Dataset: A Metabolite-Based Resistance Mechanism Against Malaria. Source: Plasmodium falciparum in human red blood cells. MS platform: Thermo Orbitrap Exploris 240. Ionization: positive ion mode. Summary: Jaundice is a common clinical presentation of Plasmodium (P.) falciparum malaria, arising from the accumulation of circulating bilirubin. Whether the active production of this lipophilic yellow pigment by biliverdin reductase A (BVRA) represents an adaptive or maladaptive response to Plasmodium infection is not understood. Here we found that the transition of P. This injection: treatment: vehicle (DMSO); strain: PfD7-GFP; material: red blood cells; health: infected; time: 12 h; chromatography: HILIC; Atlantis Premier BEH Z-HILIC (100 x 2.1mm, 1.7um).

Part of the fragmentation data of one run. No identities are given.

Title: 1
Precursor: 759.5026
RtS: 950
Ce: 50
mass | Int.
654.3535 | 999
$$$$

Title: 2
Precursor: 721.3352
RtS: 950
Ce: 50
mass | Int.
654.3569 | 999
684.3650 | 672
$$$$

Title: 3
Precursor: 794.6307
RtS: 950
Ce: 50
mass | Int.
228.4253 | 999
110.0713 | 933
437.2451 | 711
325.1064 | 578
$$$$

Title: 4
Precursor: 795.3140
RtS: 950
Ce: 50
mass | Int.
84.0808 | 999
110.0716 | 700
86.0964 | 587
559.2776 | 508
346.4152 | 481
$$$$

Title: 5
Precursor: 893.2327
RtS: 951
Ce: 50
mass | Int.
654.3576 | 999
767.4486 | 834
882.9953 | 582
866.4982 | 573
538.2265 | 563
441.1964 | 502
419.9184 | 480
$$$$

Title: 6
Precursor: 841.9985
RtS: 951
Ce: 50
mass | Int.
767.4395 | 999
654.3574 | 860
553.3103 | 603
637.3345 | 489
655.3647 | 456
749.4333 | 389
820.4835 | 386
768.4452 | 365
467.1844 | 364
554.2893 | 307
$$$$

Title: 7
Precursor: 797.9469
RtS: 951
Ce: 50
mass | Int.
654.3569 | 999
796.1579 | 533
767.4465 | 449
715.1495 | 357
$$$$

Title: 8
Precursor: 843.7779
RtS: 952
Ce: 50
mass | Int.
767.4498 | 999
538.2288 | 815
654.3557 | 812
528.6509 | 508
$$$$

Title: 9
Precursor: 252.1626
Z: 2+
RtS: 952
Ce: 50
mass | Int.
84.0807 | 999
100.0756 | 282
117.1023 | 264
375.2257 | 193
228.1701 | 186
228.4226 | 166
129.1024 | 155
84.0444 | 138
67.0542 | 123
172.9409 | 120
$$$$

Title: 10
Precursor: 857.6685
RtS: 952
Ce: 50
mass | Int.
531.5532 | 999
$$$$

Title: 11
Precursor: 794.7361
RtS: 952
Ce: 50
mass | Int.
110.0717 | 999
84.0802 | 832
754.8806 | 608
245.0163 | 567
188.8686 | 559
208.7876 | 553
183.9306 | 521
199.1714 | 518
$$$$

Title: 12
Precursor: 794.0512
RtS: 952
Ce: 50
mass | Int.
110.0715 | 999
84.0808 | 493
86.0967 | 485
603.5055 | 386
$$$$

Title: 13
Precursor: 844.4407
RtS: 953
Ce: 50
mass | Int.
654.3558 | 999
$$$$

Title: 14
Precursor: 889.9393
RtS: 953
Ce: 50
mass | Int.
767.4417 | 999
654.3599 | 776
467.1906 | 367
553.3129 | 349
822.4191 | 341
637.3345 | 333
636.8468 | 314
772.4233 | 307
749.4374 | 300
841.4480 | 278
$$$$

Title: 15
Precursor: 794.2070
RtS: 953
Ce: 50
mass | Int.
110.0714 | 999
86.0961 | 608
84.0803 | 564
125.9995 | 498
129.1027 | 496
308.9209 | 454
148.8403 | 442
120.0795 | 431
$$$$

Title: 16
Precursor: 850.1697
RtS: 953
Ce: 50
mass | Int.
767.4474 | 999
$$$$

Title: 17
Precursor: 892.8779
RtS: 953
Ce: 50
mass | Int.
767.4507 | 999
654.3568 | 927
892.8653 | 645
869.1652 | 636
$$$$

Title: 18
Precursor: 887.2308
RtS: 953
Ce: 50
mass | Int.
665.5963 | 999
$$$$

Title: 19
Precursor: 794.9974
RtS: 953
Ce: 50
mass | Int.
110.0713 | 999
249.8651 | 637
380.0171 | 562
368.7965 | 522
565.0349 | 522
129.1029 | 512
$$$$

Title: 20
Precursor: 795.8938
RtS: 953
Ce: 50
mass | Int.
484.5219 | 999
484.2892 | 947
736.3595 | 945
664.5317 | 931
777.8784 | 926
564.2919 | 890
442.8054 | 888
402.7211 | 848
491.5233 | 821
473.2701 | 812
$$$$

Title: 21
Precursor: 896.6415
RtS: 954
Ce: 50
mass | Int.
767.4503 | 999
654.3531 | 774
$$$$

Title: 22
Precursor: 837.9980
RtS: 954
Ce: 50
mass | Int.
110.0713 | 999
187.0582 | 312
204.2847 | 251
407.6662 | 245
106.2728 | 234
114.6496 | 232
$$$$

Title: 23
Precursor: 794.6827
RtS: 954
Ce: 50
mass | Int.
86.0965 | 999
276.3818 | 776
110.0714 | 769
350.5452 | 768
$$$$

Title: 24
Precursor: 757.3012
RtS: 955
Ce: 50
mass | Int.
654.3569 | 999
467.1881 | 626
728.9111 | 566
553.3125 | 460
400.1661 | 418
708.3564 | 401
662.3658 | 362
554.3099 | 345
637.3007 | 333
726.3995 | 325
$$$$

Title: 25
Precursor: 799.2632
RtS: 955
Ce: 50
mass | Int.
767.4421 | 999
654.3505 | 625
741.4257 | 335
533.7688 | 315
$$$$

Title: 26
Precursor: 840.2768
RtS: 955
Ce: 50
mass | Int.
956.7245 | 999
967.5361 | 949
1169.2891 | 832
1007.6765 | 747
841.1333 | 701
$$$$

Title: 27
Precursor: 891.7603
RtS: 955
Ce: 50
mass | Int.
767.4391 | 999
654.3544 | 879
553.3107 | 539
476.2580 | 398
849.4854 | 388
493.2720 | 385
637.3216 | 380
$$$$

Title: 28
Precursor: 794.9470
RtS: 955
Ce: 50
mass | Int.
110.0708 | 999
318.0287 | 889
626.6475 | 883
298.0344 | 882
701.1313 | 868
$$$$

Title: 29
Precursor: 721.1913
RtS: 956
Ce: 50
mass | Int.
553.3016 | 999
$$$$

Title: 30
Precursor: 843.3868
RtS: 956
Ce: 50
mass | Int.
654.3601 | 999
767.4412 | 879
759.6782 | 591
773.4514 | 548
796.4135 | 526
609.2743 | 513
406.3749 | 444
497.2144 | 443
$$$$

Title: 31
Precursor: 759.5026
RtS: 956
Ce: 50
mass | Int.
713.4005 | 999
$$$$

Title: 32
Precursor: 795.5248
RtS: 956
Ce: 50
mass | Int.
110.0714 | 999
84.0805 | 638
86.0961 | 530
120.0807 | 492
354.1940 | 390
355.7731 | 310
$$$$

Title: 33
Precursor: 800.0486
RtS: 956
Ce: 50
mass | Int.
655.3539 | 999
$$$$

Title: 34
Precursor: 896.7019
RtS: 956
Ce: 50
mass | Int.
767.4435 | 999
582.2993 | 514
$$$$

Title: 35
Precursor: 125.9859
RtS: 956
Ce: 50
mass | Int.
84.9600 | 999
69.0695 | 769
93.1213 | 752
62.9597 | 679
$$$$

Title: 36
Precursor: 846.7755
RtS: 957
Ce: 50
mass | Int.
654.3569 | 999
844.2250 | 772
767.4410 | 744
770.6654 | 719
424.5409 | 613
$$$$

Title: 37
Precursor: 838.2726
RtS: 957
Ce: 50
mass | Int.
110.0716 | 999
129.1022 | 454
285.2001 | 234
112.0527 | 209
$$$$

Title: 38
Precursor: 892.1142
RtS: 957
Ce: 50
mass | Int.
654.3596 | 999
767.4347 | 693
879.8342 | 505
$$$$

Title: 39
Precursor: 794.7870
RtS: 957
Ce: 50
mass | Int.
110.0709 | 999
129.1021 | 715
84.0811 | 659
694.4933 | 551
514.2759 | 511
237.1324 | 510
$$$$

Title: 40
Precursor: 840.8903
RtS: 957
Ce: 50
mass | Int.
767.4416 | 999
654.3564 | 972
553.3102 | 490
772.4262 | 483
768.4406 | 442
467.1907 | 415
820.4782 | 405
749.4470 | 390
538.2255 | 368
655.3575 | 363
$$$$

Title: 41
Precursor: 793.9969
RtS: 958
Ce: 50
mass | Int.
110.0716 | 999
120.0816 | 865
338.9256 | 813
218.1544 | 737
84.0804 | 736
378.8387 | 690
88.9088 | 653
$$$$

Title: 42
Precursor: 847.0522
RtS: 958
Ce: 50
mass | Int.
767.4427 | 999
448.6088 | 510
$$$$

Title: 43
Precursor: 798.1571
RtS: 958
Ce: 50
mass | Int.
768.4542 | 999
654.3746 | 718
766.4344 | 709
767.4387 | 637
570.8195 | 584
499.8871 | 572
455.2056 | 558
$$$$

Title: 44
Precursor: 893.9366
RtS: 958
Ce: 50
mass | Int.
767.4449 | 999
654.3618 | 645
603.3047 | 448
576.4103 | 391
$$$$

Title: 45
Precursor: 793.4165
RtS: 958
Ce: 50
mass | Int.
110.0714 | 999
394.3676 | 774
744.1039 | 758
90.8860 | 710
$$$$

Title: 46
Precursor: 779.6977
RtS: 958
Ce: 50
mass | Int.
463.3051 | 999
$$$$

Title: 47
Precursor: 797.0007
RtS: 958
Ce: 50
mass | Int.
767.4390 | 999
654.3553 | 852
553.3094 | 515
467.1893 | 383
637.3348 | 330
768.4498 | 304
655.3632 | 298
772.9309 | 295
773.4249 | 256
693.3831 | 244
$$$$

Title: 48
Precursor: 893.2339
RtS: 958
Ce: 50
mass | Int.
767.4508 | 999
654.3615 | 839
749.4288 | 559
553.3106 | 430
772.9135 | 392
572.2885 | 373
768.4330 | 364
639.3484 | 361
495.2449 | 355
417.2143 | 309
$$$$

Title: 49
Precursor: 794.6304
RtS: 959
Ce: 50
mass | Int.
110.0711 | 999
340.7788 | 792
290.9221 | 770
123.0071 | 727
251.8085 | 666
332.3346 | 638
424.3842 | 603
394.9125 | 583
113.0924 | 579
$$$$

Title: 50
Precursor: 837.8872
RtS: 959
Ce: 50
mass | Int.
110.0712 | 999
129.1025 | 704
120.0808 | 638
238.2713 | 475
145.1676 | 355
633.6507 | 352
$$$$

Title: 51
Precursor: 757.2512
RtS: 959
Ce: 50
mass | Int.
654.3599 | 999
553.3124 | 702
538.2238 | 551
637.3366 | 440
400.1617 | 410
467.1939 | 389
736.3824 | 389
695.8179 | 348
681.3783 | 330
628.3199 | 324
$$$$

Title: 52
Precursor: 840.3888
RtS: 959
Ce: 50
mass | Int.
654.3568 | 999
536.2872 | 639
821.4276 | 549
767.4448 | 546
759.6702 | 524
$$$$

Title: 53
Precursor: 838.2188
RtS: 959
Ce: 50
mass | Int.
110.0716 | 999
561.3159 | 364
600.5126 | 338
354.7636 | 338
$$$$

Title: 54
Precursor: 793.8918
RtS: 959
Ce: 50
mass | Int.
228.4168 | 999
110.0716 | 982
491.9170 | 912
$$$$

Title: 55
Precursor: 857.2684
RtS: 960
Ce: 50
mass | Int.
757.1586 | 999
773.9677 | 916
$$$$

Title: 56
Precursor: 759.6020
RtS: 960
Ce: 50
mass | Int.
654.3621 | 999
731.3960 | 454
$$$$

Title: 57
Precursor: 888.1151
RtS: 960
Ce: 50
mass | Int.
2717.7886 | 999
1046.3365 | 879
$$$$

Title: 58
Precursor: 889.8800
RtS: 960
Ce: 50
mass | Int.
767.4466 | 999
654.3615 | 922
655.3613 | 636
820.4788 | 478
866.5063 | 469
612.3815 | 440
553.3047 | 427
887.8884 | 401
867.5033 | 388
749.4453 | 381
$$$$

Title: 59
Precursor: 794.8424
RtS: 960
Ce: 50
mass | Int.
86.0964 | 999
110.0713 | 780
84.0812 | 577
120.0814 | 518
253.9077 | 515
462.4595 | 500
$$$$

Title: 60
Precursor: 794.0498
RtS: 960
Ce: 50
mass | Int.
110.0710 | 999
595.1650 | 510
352.1642 | 506
285.0883 | 498
289.0893 | 446
259.2268 | 444
392.8375 | 412
$$$$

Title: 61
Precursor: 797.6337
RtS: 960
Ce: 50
mass | Int.
654.3606 | 999
767.4478 | 678
768.4440 | 591
553.3129 | 443
772.4211 | 351
524.2478 | 317
655.3588 | 314
656.3705 | 308
467.1891 | 291
791.4102 | 281
$$$$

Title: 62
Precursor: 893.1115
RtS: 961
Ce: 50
mass | Int.
767.4461 | 999
654.3556 | 854
768.4531 | 684
772.4142 | 508
781.9469 | 485
670.3931 | 449
400.1648 | 430
890.5500 | 406
524.2543 | 391
658.3571 | 375
$$$$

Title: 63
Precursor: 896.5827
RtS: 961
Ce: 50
mass | Int.
637.3451 | 999
654.3578 | 734
428.6885 | 615
$$$$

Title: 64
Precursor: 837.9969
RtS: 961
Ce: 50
mass | Int.
110.0711 | 999
120.0803 | 360
129.1024 | 257
112.7793 | 213
95.8099 | 204
$$$$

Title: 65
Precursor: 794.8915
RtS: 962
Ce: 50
mass | Int.
110.0712 | 999
84.0803 | 773
292.9033 | 739
298.3236 | 664
639.7049 | 624
236.0126 | 617
$$$$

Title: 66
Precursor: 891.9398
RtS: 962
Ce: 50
mass | Int.
654.3558 | 999
553.3080 | 601
767.4537 | 563
728.4102 | 487
749.4407 | 436
637.3346 | 428
$$$$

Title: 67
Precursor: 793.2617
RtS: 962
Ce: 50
mass | Int.
733.3392 | 999
447.0481 | 948
459.6342 | 913
409.3829 | 907
441.1643 | 885
441.4121 | 846
677.1215 | 841
471.1509 | 778
496.3373 | 773
719.5116 | 752
$$$$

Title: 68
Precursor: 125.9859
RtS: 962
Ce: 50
mass | Int.
108.0444 | 999
56.8564 | 635
88.6385 | 576
49.9911 | 547
92.4846 | 515
$$$$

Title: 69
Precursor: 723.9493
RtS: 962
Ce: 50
mass | Int.
723.9471 | 999
627.6968 | 688
$$$$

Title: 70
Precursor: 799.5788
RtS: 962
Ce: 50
mass | Int.
767.4470 | 999
654.3574 | 870
655.3723 | 498
554.2902 | 492
$$$$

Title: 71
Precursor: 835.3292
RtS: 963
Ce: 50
mass | Int.
110.0711 | 999
129.1034 | 421
120.0811 | 417
553.9280 | 379
720.5610 | 365
586.1307 | 350
$$$$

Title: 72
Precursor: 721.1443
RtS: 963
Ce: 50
mass | Int.
654.3708 | 999
$$$$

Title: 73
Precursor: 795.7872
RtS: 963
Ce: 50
mass | Int.
446.4165 | 999
$$$$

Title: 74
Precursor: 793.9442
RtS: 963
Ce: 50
mass | Int.
110.0712 | 999
84.0805 | 477
274.9042 | 470
345.3797 | 425
86.0964 | 413
171.1547 | 388
162.0674 | 373
150.1898 | 347
$$$$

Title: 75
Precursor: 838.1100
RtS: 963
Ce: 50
mass | Int.
110.0712 | 999
345.2193 | 396
317.7574 | 375
103.9562 | 330
$$$$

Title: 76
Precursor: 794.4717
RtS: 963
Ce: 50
mass | Int.
110.0712 | 999
120.0804 | 855
221.2240 | 603
439.7336 | 546
290.9398 | 533
430.5262 | 510
$$$$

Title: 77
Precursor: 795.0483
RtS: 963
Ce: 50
mass | Int.
110.0709 | 999
228.4265 | 795
84.0800 | 551
716.7390 | 519
99.4538 | 495
110.6522 | 472
$$$$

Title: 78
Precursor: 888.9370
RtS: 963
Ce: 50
mass | Int.
110.0710 | 999
129.1023 | 276
120.0807 | 212
469.7365 | 129
$$$$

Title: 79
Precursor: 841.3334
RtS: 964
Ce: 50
mass | Int.
654.3582 | 999
767.4395 | 982
553.3096 | 513
467.1904 | 417
768.4487 | 410
749.4429 | 392
524.2490 | 319
772.9252 | 308
655.3597 | 295
637.3298 | 288
$$$$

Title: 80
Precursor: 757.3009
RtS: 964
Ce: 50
mass | Int.
654.3630 | 999
693.3796 | 664
538.2235 | 613
553.3113 | 570
693.8751 | 502
754.7063 | 468
656.3737 | 459
749.4461 | 450
467.1851 | 426
524.2471 | 420
$$$$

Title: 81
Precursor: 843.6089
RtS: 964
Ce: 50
mass | Int.
767.4427 | 999
654.3588 | 740
693.3871 | 574
772.4257 | 554
820.4758 | 475
553.3013 | 458
466.2841 | 448
421.7931 | 341
$$$$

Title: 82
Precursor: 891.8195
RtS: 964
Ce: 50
mass | Int.
654.3666 | 999
767.4462 | 997
655.3647 | 545
768.4399 | 536
445.2070 | 510
813.4523 | 493
694.3714 | 485
566.2954 | 400
$$$$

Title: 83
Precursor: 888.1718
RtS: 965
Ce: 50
mass | Int.
799.4831 | 999
704.5716 | 806
$$$$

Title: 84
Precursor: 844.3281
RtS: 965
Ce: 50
mass | Int.
553.3110 | 999
820.4842 | 933
767.4478 | 767
655.3636 | 713
$$$$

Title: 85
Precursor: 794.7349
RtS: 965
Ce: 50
mass | Int.
688.4618 | 999
744.4811 | 991
619.7768 | 962
540.6207 | 956
435.8113 | 923
588.3704 | 918
427.4573 | 915
567.4654 | 909
510.4008 | 901
461.4615 | 893
$$$$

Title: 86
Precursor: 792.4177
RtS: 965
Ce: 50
mass | Int.
228.4213 | 999
445.8459 | 894
198.1601 | 817
201.6363 | 788
123.5086 | 730
$$$$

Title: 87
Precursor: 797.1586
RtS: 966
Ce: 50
mass | Int.
767.4388 | 999
654.3559 | 893
768.4460 | 457
655.3589 | 399
553.3092 | 382
749.4414 | 374
772.4229 | 349
637.3312 | 346
656.3673 | 321
467.1901 | 301
$$$$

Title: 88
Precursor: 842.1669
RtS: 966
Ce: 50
mass | Int.
654.3613 | 999
767.4445 | 949
772.9235 | 461
749.4464 | 456
773.9268 | 412
768.4460 | 391
494.2720 | 368
553.3148 | 349
467.1884 | 319
441.1923 | 318
$$$$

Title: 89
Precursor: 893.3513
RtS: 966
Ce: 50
mass | Int.
767.4486 | 999
890.1930 | 736
884.4728 | 493
654.3519 | 485
400.1653 | 464
466.2827 | 462
553.3149 | 458
820.4679 | 363
$$$$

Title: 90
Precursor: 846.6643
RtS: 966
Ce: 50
mass | Int.
654.3605 | 999
827.1373 | 634
$$$$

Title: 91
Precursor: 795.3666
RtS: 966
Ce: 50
mass | Int.
110.0712 | 999
457.7329 | 433
165.8696 | 429
86.0965 | 413
677.1873 | 413
354.7734 | 362
$$$$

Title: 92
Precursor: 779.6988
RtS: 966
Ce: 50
mass | Int.
4502.0913 | 999
2961.5349 | 945
3121.7595 | 908
2282.9541 | 881
854.4850 | 879
1155.9426 | 817
1569.2822 | 807
1958.5830 | 806
836.1990 | 716
$$$$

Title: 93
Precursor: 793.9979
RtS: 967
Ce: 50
mass | Int.
563.1150 | 999
$$$$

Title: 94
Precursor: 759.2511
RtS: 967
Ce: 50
mass | Int.
654.3562 | 999
431.5560 | 582
$$$$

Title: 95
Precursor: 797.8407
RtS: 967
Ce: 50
mass | Int.
767.4426 | 999
654.3654 | 988
655.3608 | 713
760.4240 | 567
737.4129 | 556
652.3575 | 439
553.3045 | 426
610.3076 | 352
$$$$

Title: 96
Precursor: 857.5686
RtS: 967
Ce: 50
mass | Int.
807.5994 | 999
671.8282 | 771
$$$$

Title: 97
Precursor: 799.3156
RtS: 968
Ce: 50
mass | Int.
654.3593 | 999
767.4492 | 759
637.3359 | 536
524.2467 | 452
553.3026 | 395
484.2968 | 388
434.6662 | 380
$$$$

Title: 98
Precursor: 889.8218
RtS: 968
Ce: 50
mass | Int.
767.4391 | 999
654.3614 | 711
866.5151 | 499
749.4374 | 429
829.0795 | 419
768.4366 | 402
884.4673 | 399
750.4380 | 385
467.1873 | 361
476.2637 | 315
$$$$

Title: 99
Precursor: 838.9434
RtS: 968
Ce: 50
mass | Int.
110.0713 | 999
120.0803 | 691
129.1019 | 343
136.0753 | 237
$$$$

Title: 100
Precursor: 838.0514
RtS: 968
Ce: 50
mass | Int.
110.0714 | 999
129.1031 | 502
417.9054 | 368
280.1212 | 362
798.0604 | 324
482.7394 | 320
$$$$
